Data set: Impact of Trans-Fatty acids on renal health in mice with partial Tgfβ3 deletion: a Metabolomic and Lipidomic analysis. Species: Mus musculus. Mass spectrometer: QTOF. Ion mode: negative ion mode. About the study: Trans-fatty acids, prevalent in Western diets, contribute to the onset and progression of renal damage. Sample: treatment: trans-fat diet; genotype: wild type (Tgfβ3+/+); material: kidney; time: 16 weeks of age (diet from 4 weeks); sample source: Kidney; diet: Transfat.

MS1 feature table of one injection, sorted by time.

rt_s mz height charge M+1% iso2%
343 221.972 1.1e3 - - -
344 225.004 1.3e3 - - -
344 226.967 1.1e3 - - -
344 68.996 9.5e2 - - -
345 320.887 2.9e3 - - -
347 151.896 9.9e2 - - -
348 307.969 1.0e3 - - -
350 255.942 1.2e3 - - -
352 256.934 1.3e3 - - -
353 193.030 1.4e3 - - -
353 236.951 1.2e3 - - -
353 225.003 1.2e3 - - -
355 117.932 1.0e3 - - -
355 344.864 1.0e3 - - -
357 281.966 1.4e3 - - -
357 288.936 1.1e3 - - -
360 119.010 1.2e3 - - -
361 652.102 1.2e3 - - -
362 230.956 9.4e2 - - -
365 352.858 2.8e3 - - -
365 130.888 9.8e2 - - -
365 191.930 9.3e2 - - -
367 176.951 1.3e3 - - -
368 173.871 2.2e3 - - -
371 221.969 1.2e3 - - -
375 156.996 2.8e3 - - -
376 351.251 1.2e3 - - -
377 419.240 3.2e3 1 34 -
377 622.248 1.6e3 1 44 -
377 413.222 1.2e3 - - -
377 103.950 9.4e2 - - -
378 460.213 3.0e3 1 30 -
378 491.263 1.0e3 - - -
378 341.109 1.0e3 - - -
379 474.193 2.8e3 1 28 -
379 417.244 1.8e3 - - -
379 100.953 1.3e3 - - -
379 431.260 1.2e3 - - -
379 385.202 1.1e3 - - -
379 172.991 1.0e3 - - -
380 419.166 9.6e2 - - -
381 196.970 1.7e3 - - -
384 145.898 1.1e3 - - -
387 299.025 1.2e3 - - -
389 164.929 1.5e3 - - -
392 494.878 9.8e2 - - -
396 430.048 1.3e3 - - -
397 221.968 1.2e3 - - -
401 330.976 1.1e3 - - -
402 92.902 9.8e2 - - -
403 241.058 9.4e2 - - -
406 182.897 1.2e3 - - -
407 221.975 9.9e2 - - -
408 86.954 9.5e2 - - -
409 670.029 1.8e3 - - -
409 226.967 1.2e3 - - -
412 420.845 1.3e3 - - -
412 207.976 9.7e2 - - -
413 327.961 1.0e3 - - -
413 184.878 9.7e2 - - -
415 256.953 2.0e3 - - -
416 336.859 1.0e3 - - -
416 151.895 9.9e2 - - -
418 282.011 2.0e3 - - -
422 152.900 9.5e2 - - -
423 248.963 1.2e3 - - -
424 150.964 1.0e3 - - -
426 597.012 1.0e3 - - -
428 310.931 1.0e3 - - -
429 255.946 9.5e2 - - -
438 289.906 9.9e2 - - -
445 285.928 9.9e2 - - -
446 266.968 9.4e2 - - -
447 221.975 1.2e3 - - -
447 176.951 1.2e3 - - -
449 172.991 1.0e3 - - -
452 255.943 1.2e3 - - -
453 235.926 2.5e3 - - -
455 158.940 1.2e3 - - -
456 236.950 1.2e3 - - -
456 119.010 1.0e3 - - -
458 726.120 1.4e3 - - -
461 126.936 9.6e2 - - -
462 736.519 1.3e3 1 46 -
463 131.897 1.1e3 - - -
466 340.985 1.3e3 - - -
467 413.003 1.7e3 - - -
467 281.966 1.3e3 - - -
468 226.969 1.0e3 - - -
470 504.067 1.2e3 - - -
471 699.123 1.1e3 - - -
471 294.182 9.8e2 - - -
472 68.996 9.7e2 - - -
474 310.985 1.0e3 - - -
474 152.899 9.8e2 - - -
475 221.975 1.0e3 - - -
476 292.980 9.7e2 - - -
477 357.028 2.5e3 - - -
477 430.007 2.2e3 - - -
477 119.010 1.1e3 - - -
